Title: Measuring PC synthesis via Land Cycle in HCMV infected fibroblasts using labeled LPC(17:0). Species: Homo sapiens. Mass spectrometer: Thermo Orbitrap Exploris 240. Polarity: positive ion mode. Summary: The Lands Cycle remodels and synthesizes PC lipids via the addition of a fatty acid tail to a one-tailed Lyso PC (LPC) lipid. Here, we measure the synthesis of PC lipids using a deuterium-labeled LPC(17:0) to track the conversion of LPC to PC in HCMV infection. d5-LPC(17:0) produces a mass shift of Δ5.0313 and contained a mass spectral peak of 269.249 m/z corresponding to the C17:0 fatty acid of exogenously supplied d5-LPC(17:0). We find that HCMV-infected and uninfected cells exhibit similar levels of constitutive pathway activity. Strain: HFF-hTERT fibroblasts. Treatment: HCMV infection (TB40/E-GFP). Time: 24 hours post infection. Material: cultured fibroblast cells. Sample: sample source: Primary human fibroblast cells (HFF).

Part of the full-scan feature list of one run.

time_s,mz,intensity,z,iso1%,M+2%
432,631.5654,7.6e5,1,39,-
432,925.5774,6.0e5,1,77,-
432,828.5516,4.4e5,-,-,-
432,796.5260,3.6e5,-,-,-
432,644.5697,2.9e5,-,-,-
432,268.2999,1.8e5,-,-,-
433,913.5769,8.1e5,1,56,-
433,764.5591,6.3e5,-,-,-
433,710.5113,3.3e5,-,-,-
433,1335.8532,4.1e5,-,-,-
433,705.5612,2.5e5,-,-,-
434,817.7237,6.0e5,-,-,-
434,563.5032,4.3e5,-,-,-
434,564.5065,3.6e5,-,-,-
434,612.1820,2.4e5,-,-,-
435,837.6159,8.3e5,1,34,-
435,554.5504,6.0e5,-,-,-
435,805.6435,2.7e5,-,-,-
435,962.6772,6.2e5,1,82,-
435,745.6042,4.8e5,-,-,-
435,1504.1306,4.3e5,-,-,-
436,967.6319,4.2e5,-,-,-
436,714.5432,4.1e5,-,-,-
436,830.5672,8.1e5,1,62,-
436,281.0513,7.5e5,-,-,-
436,834.5241,6.0e5,-,-,-
436,611.1847,3.9e5,-,-,-
437,415.0367,9.2e5,-,-,-
437,619.5661,5.0e5,-,-,-
437,1497.1618,4.5e5,-,-,-
437,901.5775,3.6e5,-,-,-
437,730.5723,3.2e5,-,-,-
437,699.5145,2.7e5,-,-,-
438,896.6223,5.6e5,-,-,-
438,540.5347,5.0e5,-,-,-
438,830.5216,3.2e5,-,-,-
438,771.5130,2.1e5,-,-,-
439,1251.8306,8.7e5,1,72,-
439,674.5119,9.9e5,-,-,-
439,675.5153,8.3e5,-,-,-
439,1498.1644,7.6e5,-,-,-
439,532.5083,6.8e5,-,-,-
439,1492.1307,5.9e5,-,-,-
439,841.5739,4.5e5,-,-,-
439,493.4079,3.7e5,-,-,-
439,758.0624,2.9e5,-,-,-
440,759.2225,5.4e5,-,-,-
440,1106.7571,4.8e5,-,-,-
440,1273.8148,3.3e5,-,-,-
440,624.2362,2.7e5,-,-,-
440,1129.7405,2.6e5,-,-,-
440,419.3154,2.4e5,-,-,-
440,1498.0838,2.1e5,-,-,-
441,1476.1005,4.7e5,1,62,-
441,589.5184,3.8e5,-,-,-
441,550.5193,3.1e5,-,-,-
441,370.3034,9.5e5,-,-,-
441,862.5555,4.7e5,-,-,-
441,526.5191,4.0e5,-,-,-
442,840.5745,5.9e5,-,-,-
442,1277.8456,5.8e5,1,77,-
443,601.5222,6.6e5,-,-,-
443,484.2690,3.2e5,-,-,-
443,1546.0931,4.3e5,-,-,-
443,1521.0981,4.1e5,-,-,-
444,579.4017,4.0e5,-,-,-
444,541.4461,3.7e5,-,-,-
444,441.2243,2.1e5,-,-,-
444,1518.1459,6.5e5,1,116,-
444,1510.0822,5.1e5,-,-,-
444,742.6108,5.0e5,-,-,-
444,1523.1800,5.0e5,-,-,-
444,613.5187,4.6e5,-,-,-
444,847.6000,4.2e5,-,-,-
444,1514.1126,3.8e5,-,-,-
445,934.6378,9.4e5,1,72,-
445,679.5981,5.6e5,-,-,-
445,1512.0979,4.6e5,-,-,-
446,413.3779,5.3e5,-,-,-
446,478.3892,3.5e5,-,-,-
447,1468.9267,8.3e5,1,87,-
447,665.6362,7.8e5,-,-,-
447,818.5676,7.2e5,1,79,-
447,1497.1048,3.9e5,-,-,-
447,780.5884,6.4e5,-,-,-
447,1154.7536,6.3e5,-,-,-
447,1486.9579,4.7e5,-,-,-
448,730.6195,8.5e5,-,-,-
448,1442.0571,8.4e5,1,103,-
448,1562.1976,8.0e5,-,-,-
448,1508.0919,7.3e5,-,-,-
449,758.2216,9.5e5,-,-,-
449,1320.0800,8.7e5,1,74,-
450,1543.1455,7.9e5,1,95,-
450,743.5782,6.3e5,-,-,-
450,799.5459,6.2e5,-,-,-
451,1534.1096,7.7e5,-,-,-
452,783.0687,8.4e5,-,-,-
452,850.5542,6.3e5,-,-,-
453,1515.1511,7.8e5,1,139,-
